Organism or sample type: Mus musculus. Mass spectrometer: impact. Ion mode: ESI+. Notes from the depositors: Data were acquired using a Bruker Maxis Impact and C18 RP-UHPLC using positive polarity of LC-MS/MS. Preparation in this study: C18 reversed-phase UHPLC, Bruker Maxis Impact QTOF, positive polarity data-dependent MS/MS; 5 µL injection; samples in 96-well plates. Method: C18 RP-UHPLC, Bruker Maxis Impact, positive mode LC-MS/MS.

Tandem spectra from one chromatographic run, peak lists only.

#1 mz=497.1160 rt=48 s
136.0610   100 | 348.0666   16 | 437.1533   15 | 293.0955   13 | 177.0320   12 | 261.1255   11 | 137.0627   11 | 130.0480   10 | 428.0357   9 | 231.0432   8

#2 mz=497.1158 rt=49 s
136.0611   100 | 177.0332   23 | 437.1517   18 | 293.0990   14 | 348.0698   13 | 130.0487   8 | 261.1271   8 | 137.0626   7 | 175.0528   7 | 159.0577   6

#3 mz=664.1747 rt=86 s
622.0300   100 | 623.0259   11 | 566.1987   11 | 437.1573   7 | 664.1675   6 | 567.2009   5

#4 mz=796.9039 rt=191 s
796.9079   100 | 505.2755   29 | 673.3655   16 | 294.1826   13 | 506.2750   12 | 259.1027   11 | 212.0983   10 | 459.1858   9 | 388.1440   9 | 129.1012   9

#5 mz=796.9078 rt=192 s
796.9081   100 | 505.2752   38 | 673.3713   23 | 129.1017   22 | 459.1780   21 | 388.1440   20 | 506.2833   16 | 259.1042   13 | 212.1009   11 | 256.0890   10

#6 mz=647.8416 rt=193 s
647.8427   100 | 257.1113   14 | 519.7827   14 | 114.0908   12 | 142.0876   9 | 520.2849   9 | 344.1457   7 | 303.1454   6 | 553.7767   6 | 159.1095   6

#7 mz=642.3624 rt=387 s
339.2886   100 | 188.0907   37 | 558.3177   36 | 340.2921   25 | 540.3067   14 | 152.0704   14 | 206.1010   10 | 606.3427   9 | 559.3172   9 | 170.0805   6

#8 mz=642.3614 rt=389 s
339.2881   100 | 188.0903   35 | 558.3198   30 | 340.2937   19 | 559.3198   13 | 540.3057   11 | 152.0700   10 | 220.0350   9 | 294.0729   8 | 140.0682   7

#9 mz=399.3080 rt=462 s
399.3052   100 | 343.2227   10

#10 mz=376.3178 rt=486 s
376.3193   100 | 335.1652   25 | 333.1424   7 | 337.2025   7 | 331.1328   6 | 336.1717   6 | 352.1807   6 | 353.1715   4

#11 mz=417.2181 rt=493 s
325.2155   100 | 326.2182   13 | 171.1385   6

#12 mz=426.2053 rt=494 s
325.2143   100 | 326.2166   27 | 338.0945   11 | 340.0965   8 | 339.0878   7 | 327.2212   7 | 311.2946   4

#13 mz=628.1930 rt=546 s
355.0685   100 | 223.0625   72 | 299.0619   49 | 285.0083   43 | 356.0713   35 | 371.0986   26 | 359.0288   25 | 357.0668   24 | 225.0430   22 | 300.0631   19

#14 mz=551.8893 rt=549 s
550.6283   100 | 551.6329   37 | 551.3271   9 | 552.3224   6

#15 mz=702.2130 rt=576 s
355.0707   100 | 223.0623   56 | 359.0287   48 | 299.0625   41 | 356.0683   34 | 371.1031   25 | 429.0905   25 | 285.0101   24 | 360.0274   16 | 225.0428   16
